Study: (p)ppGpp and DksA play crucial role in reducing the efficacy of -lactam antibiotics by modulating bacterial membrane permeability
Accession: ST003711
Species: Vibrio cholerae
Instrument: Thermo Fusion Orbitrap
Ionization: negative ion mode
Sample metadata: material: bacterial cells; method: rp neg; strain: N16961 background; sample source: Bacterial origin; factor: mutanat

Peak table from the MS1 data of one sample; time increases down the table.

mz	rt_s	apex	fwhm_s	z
269.0257	178	7.2e3	7	-
492.8057	178	5.7e3	94	-
325.0656	178	5.7e3	12	-
237.9078	178	5.4e3	96	-
114.9896	178	4.7e3	14	-
205.0354	178	4.4e3	11	-
239.0674	178	4.3e3	11	-
233.9469	178	4.3e3	71	-
118.9323	178	3.3e3	7	-
126.0195	178	2.4e3	12	-
162.9823	180	1.6e4	11	-
90.9953	180	1.0e4	37	-
311.8750	180	8.8e3	7	-
118.9924	180	8.7e3	14	-
321.9040	180	4.0e3	9	-
173.1182	180	3.9e3	30	-
248.8873	180	3.0e3	14	-
159.9862	180	3.0e3	12	-
209.9491	182	1.6e4	96	-
252.9969	182	1.5e4	11	-
215.8868	182	1.4e4	11	-
261.8925	182	1.4e4	11	-
281.9502	182	1.0e4	14	-
263.8896	182	9.2e3	7	-
253.8608	182	8.8e3	9	-
225.9158	182	8.7e3	9	-
217.8840	182	8.1e3	11	-
271.9213	182	6.9e3	9	-
196.9437	182	5.5e3	12	-
313.8720	182	5.3e3	9	-
263.9556	182	5.0e3	96	-
189.8613	182	2.8e3	14	-
655.1092	184	1.3e4	27	-
664.0566	184	9.5e3	30	-
251.8638	184	7.1e3	11	-
677.0906	184	5.1e3	12	-
135.0311	184	5.1e3	12	-
365.8494	184	4.7e3	65	-
334.8804	184	4.2e3	81	-
257.9190	184	3.2e3	46	-
260.9165	185	1.0e4	57	-
136.8629	185	6.5e3	18	-
297.9008	185	5.9e3	81	-
396.8913	185	5.6e3	74	-
161.8940	185	3.4e3	12	-
327.8774	185	2.9e3	14	-
395.8649	185	2.4e3	18	-
246.0621	187	2.0e4	11	-
361.8724	187	6.2e3	62	-
286.9084	187	4.9e3	94	-
385.8678	187	4.2e3	57	-
136.8944	187	4.0e3	57	-
228.9634	187	3.0e3	19	-
152.9254	187	2.6e3	9	-
236.9266	189	1.2e4	99	-
187.8736	189	1.1e4	88	-
218.0493	189	1.1e4	11	-
228.0515	189	6.3e3	14	-
183.9131	189	4.6e3	44	-
157.8629	189	4.3e3	76	-
292.8701	189	3.4e3	11	-
163.9134	189	2.7e3	23	-
292.9090	191	1.1e4	94	-
142.9961	191	8.8e3	83	-
416.8469	191	7.6e3	78	-
324.8810	191	7.1e3	81	-
224.9088	191	6.7e3	65	-
511.8529	191	5.0e3	41	-
291.8838	191	4.5e3	25	-
414.7894	191	4.1e3	12	-
269.9066	191	3.7e3	60	-
556.8164	191	3.6e3	48	-
192.9288	193	3.2e4	14	-
242.9437	193	3.2e4	97	-
267.8481	193	3.1e4	99	-
275.8799	193	2.4e4	99	-
353.8962	193	1.8e4	99	-
112.9991	193	1.7e4	37	-
375.8781	193	1.6e4	81	-
90.9955	193	1.0e4	21	-
311.0999	193	8.3e3	12	-
460.8559	193	5.5e3	76	-
283.9134	193	4.5e3	96	-
218.0670	193	4.4e3	11	-
141.0192	193	4.3e3	48	-
182.9547	193	4.0e3	71	-
387.8755	193	3.7e3	35	-
247.8849	193	3.4e3	23	-
91.0142	194	1.3e4	28	-
337.0445	194	1.3e4	12	-
136.8628	194	8.2e3	11	-
289.8857	194	7.2e3	213	-
232.9148	194	4.8e3	71	-
342.8250	194	3.9e3	88	-
438.8740	194	3.7e3	23	-
371.9012	196	2.5e4	87	-
88.0038	196	1.1e4	415	-
163.8973	196	1.1e4	96	-
223.8395	196	8.1e3	53	-
169.8336	196	8.0e3	42	-
213.1245	196	6.2e3	7	-
330.8994	196	5.4e3	42	-
357.8731	196	5.4e3	53	-
177.8447	196	4.8e3	55	-
384.8623	196	4.4e3	11	-
509.7963	196	3.7e3	18	-
94.9947	196	3.4e3	21	-
164.0352	196	3.4e3	41	-
194.8557	196	3.3e3	44	-
524.8668	196	2.9e3	16	-
189.8609	196	2.4e3	19	-
209.8338	198	2.2e4	78	-
231.8714	198	1.1e4	88	-
443.8656	198	9.9e3	67	-
388.8914	198	8.7e3	55	-
184.9160	198	8.3e3	34	-
421.8837	198	6.9e3	27	-
213.8732	198	6.2e3	60	-
156.8947	198	4.7e3	94	-
350.9285	198	3.9e3	55	-
514.8933	198	3.4e3	34	-
102.0276	198	3.1e3	12	-
188.9419	198	2.8e3	21	-
289.8903	198	2.4e3	14	-
82.9717	200	3.5e4	46	-
134.0471	200	3.0e4	21	-
335.8911	200	1.9e4	99	-
220.1469	200	8.2e3	97	-
167.8366	200	7.5e3	65	-
403.8787	200	5.2e3	92	-
181.9174	200	5.2e3	55	-
125.0355	200	5.0e3	19	-
196.9439	200	4.9e3	48	-
274.1410	200	4.7e3	7	-
91.2346	200	4.6e3	48	-
115.0147	200	4.2e3	76	-
186.9339	200	4.0e3	30	-
171.1026	200	4.0e3	80	-
118.9326	200	3.6e3	30	-
235.9605	200	3.4e3	21	-
159.8599	200	3.0e3	9	-
197.8898	201	1.3e4	97	-
91.0143	201	1.3e4	12	-
201.9061	201	9.6e3	170	-
203.8444	201	4.9e3	37	-
174.8871	201	4.1e3	32	-
153.8998	201	3.8e3	39	-
418.9158	201	3.6e3	18	-
501.8245	201	3.6e3	21	-
617.2245	201	3.5e3	85	-
159.9863	201	3.3e3	14	-
127.0025	201	3.2e3	18	-
196.9219	201	3.1e3	19	-
345.8941	201	2.6e3	11	-
207.9187	203	1.4e4	99	-
275.9062	203	9.8e3	69	-
148.0614	203	5.9e3	358	-
244.9856	203	4.7e3	30	-
182.8966	203	4.6e3	97	-
165.8438	203	4.1e3	32	-
216.9373	203	3.5e3	12	-
369.8611	203	3.1e3	39	-
328.9039	205	8.2e3	62	-
114.9897	205	7.2e3	60	-
320.9039	205	6.8e3	65	-
343.8937	205	6.0e3	46	-
367.9067	205	5.6e3	65	-
235.9088	205	4.4e3	9	-
433.8718	205	3.9e3	23	-
160.8437	205	3.9e3	42	-
121.9044	205	3.5e3	12	-
462.8790	205	3.4e3	16	-
296.9478	205	3.1e3	14	-
130.9574	205	3.1e3	21	-
303.8963	205	3.0e3	18	-
210.0218	205	2.5e3	18	-
168.8870	205	2.1e3	18	-
192.9288	207	3.1e4	12	-
146.9233	207	2.4e4	34	-
257.0781	207	1.7e4	9	-
213.0041	207	1.2e4	14	-
161.8498	207	1.1e4	53	-
136.8630	207	1.0e4	34	-
344.1466	207	8.5e3	7	-
124.0402	207	4.1e3	143	-
124.8944	207	2.9e3	18	-
332.1465	208	8.7e3	9	-
446.9061	208	6.5e3	46	-
88.0119	208	4.7e3	32	-
228.9048	208	4.2e3	23	-
313.9379	208	2.7e3	12	-
82.9717	210	3.4e4	12	-
90.9952	210	9.3e3	16	-
439.8887	210	8.0e3	65	-
223.9630	210	6.9e3	83	-
307.8959	210	5.3e3	96	-
437.8315	210	4.9e3	53	-
343.8674	210	4.6e3	62	-
389.0791	210	4.1e3	11	-
90.7737	210	3.6e3	19	-
